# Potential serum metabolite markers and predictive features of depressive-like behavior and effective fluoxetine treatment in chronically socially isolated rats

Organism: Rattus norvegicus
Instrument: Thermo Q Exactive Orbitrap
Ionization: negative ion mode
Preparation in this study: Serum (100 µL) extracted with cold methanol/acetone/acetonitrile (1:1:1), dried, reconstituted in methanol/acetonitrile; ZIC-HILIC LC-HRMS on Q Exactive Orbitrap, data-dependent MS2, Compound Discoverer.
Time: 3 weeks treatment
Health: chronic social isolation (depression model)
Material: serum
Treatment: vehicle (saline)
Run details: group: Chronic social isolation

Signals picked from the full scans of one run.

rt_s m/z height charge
647 709.872 2.6e5 -
647 128.999 1.0e5 -
647 784.678 3.4e4 -
647 151.041 2.6e4 -
647 76.012 2.3e4 -
647 161.023 1.7e4 -
650 552.762 4.7e5 -
650 636.725 4.0e5 -
650 759.670 3.6e5 -
650 720.687 3.5e5 -
650 384.839 3.3e5 -
650 468.801 3.1e5 -
650 884.613 2.7e5 -
650 758.671 2.7e5 -
650 118.932 1.7e5 -
650 300.878 1.6e5 -
650 364.870 1.6e5 -
650 340.908 1.5e5 -
650 424.870 1.4e5 -
650 448.831 1.2e5 -
650 532.792 1.2e5 -
650 280.908 1.1e5 -
650 508.831 9.7e4 -
650 256.947 8.6e4 -
650 142.976 8.3e4 -
650 370.815 7.0e4 -
650 218.992 6.5e4 -
650 616.754 6.3e4 -
650 592.793 5.5e4 -
650 132.963 5.5e4 -
650 286.853 5.4e4 -
650 534.791 5.2e4 -
650 120.929 4.8e4 -
650 89.034 4.6e4 -
650 700.716 4.4e4 -
650 170.971 4.3e4 -
650 144.046 4.2e4 -
650 454.776 3.9e4 -
650 426.868 3.8e4 -
650 510.829 3.7e4 -
650 618.753 3.6e4 -
650 538.736 3.3e4 -
650 116.037 2.8e4 -
650 386.914 2.8e4 -
650 366.868 2.5e4 -
650 786.676 2.2e4 -
654 128.953 1.2e5 -
654 115.053 9.9e4 -
654 196.948 7.0e4 -
654 128.949 4.9e4 -
654 93.009 2.5e4 -
654 126.032 1.7e4 -
657 89.022 2.9e5 -
657 132.068 1.4e5 -
657 142.052 2.7e4 -
664 269.088 4.9e5 -
664 157.013 1.9e5 -
664 132.869 1.2e5 -
664 115.922 5.1e4 -
664 174.957 2.7e4 -
667 243.968 3.2e5 -
667 86.000 2.4e5 -
667 186.089 2.2e5 -
667 221.013 1.6e5 -
667 289.973 8.4e4 -
667 66.010 8.3e4 -
667 145.063 4.7e4 -
667 201.958 4.0e4 -
667 140.037 3.1e4 -
667 135.972 3.0e4 -
667 100.947 2.7e4 -
670 286.978 4.6e5 -
670 207.969 2.9e5 -
670 106.982 2.9e5 -
670 93.010 3.8e4 -
673 124.004 5.1e5 -
673 147.031 2.6e5 -
673 131.055 1.4e5 -
673 187.943 1.0e5 -
673 304.071 8.6e4 -
673 171.948 8.4e4 -
673 173.963 7.7e4 -
673 98.950 7.2e4 -
673 159.078 5.8e4 -
673 82.955 3.8e4 -
673 155.953 3.7e4 -
673 390.870 3.4e4 -
673 138.021 3.0e4 -
673 176.057 2.6e4 -
673 101.935 2.0e4 -
677 160.062 3.0e5 -
677 105.021 2.7e5 -
677 117.021 2.2e5 -
677 202.013 2.2e5 -
677 144.031 1.2e5 -
677 99.927 6.7e4 -
677 175.026 6.6e4 -
677 115.922 6.6e4 -
677 230.997 6.4e4 -
677 232.931 6.3e4 -
677 191.057 6.1e4 -
677 115.005 5.5e4 -
677 208.985 5.1e4 -
677 140.987 4.9e4 -
677 126.021 4.8e4 -
677 159.067 4.4e4 -
677 162.983 3.3e4 -
677 229.937 3.3e4 -
677 138.032 3.2e4 -
677 120.902 3.0e4 -
677 224.078 2.6e4 -
677 109.042 2.3e4 -
677 166.015 1.9e4 -
677 69.009 1.3e4 -
680 72.009 2.9e5 -
680 293.176 1.4e5 -
680 215.033 1.1e5 -
680 145.052 9.0e4 -
680 83.025 8.9e4 -
680 131.047 8.6e4 -
680 242.052 6.9e4 -
680 315.093 5.2e4 -
680 89.031 4.8e4 -
680 133.052 4.4e4 -
680 104.045 3.6e4 -
680 172.959 3.3e4 -
680 98.026 2.2e4 -
680 75.011 2.0e4 -
680 378.241 2.0e4 -
683 89.044 4.8e5 -
689 113.019 3.0e5 -
689 113.000 1.7e5 -
689 131.073 1.5e5 -
689 112.996 1.4e5 -
689 112.975 1.3e5 -
689 306.919 1.2e5 -
689 104.955 8.8e4 -
689 67.987 5.3e4 -
693 330.963 5.3e5 1
693 360.974 4.2e5 -
693 225.000 4.2e5 -
693 88.099 4.1e5 -
693 827.856 3.9e5 -
693 428.961 3.5e5 -
693 127.002 3.1e5 -
693 84.991 3.0e5 -
693 262.976 2.4e5 -
693 894.841 2.4e5 -
693 766.376 2.2e5 -
693 76.767 2.1e5 -
693 65.434 1.9e5 -
693 746.886 1.8e5 -
693 69.212 1.8e5 -
693 84.321 1.8e5 -
693 732.382 1.7e5 2
693 79.239 1.7e5 -
693 72.989 1.5e5 -
693 96.236 1.5e5 -
693 644.905 1.5e5 -
693 700.912 1.4e5 -
693 678.899 1.4e5 -
693 62.241 1.4e5 -
693 113.234 1.3e5 -
693 874.863 1.2e5 -
693 154.997 1.1e5 -
693 158.016 1.1e5 -
693 147.228 1.1e5 -
693 374.906 1.0e5 -
693 814.875 1.0e5 -
693 164.224 9.8e4 -
693 610.911 9.7e4 -
693 130.231 9.2e4 -
693 630.402 8.0e4 -
696 496.949 2.9e5 -
696 833.862 2.9e5 -
696 316.928 2.6e5 -
696 112.993 2.3e5 -
696 564.937 2.3e5 -
696 867.856 2.1e5 -
696 112.974 2.1e5 -
696 91.974 2.0e5 -
696 632.924 1.9e5 -
696 100.935 1.6e5 -
696 698.388 1.6e5 2
696 651.912 1.6e5 -
696 112.995 1.5e5 -
696 595.906 1.5e5 -
696 768.899 1.2e5 -
696 316.918 8.8e4 -
696 144.925 8.8e4 -
696 713.394 7.1e4 -
696 108.008 6.5e4 -
699 292.987 4.1e5 -
699 112.955 2.9e5 -
699 89.022 2.7e5 -
699 76.767 2.2e5 -
699 248.947 1.9e5 -
699 112.972 1.6e5 -
699 112.998 1.3e5 -
699 89.003 8.1e4 -
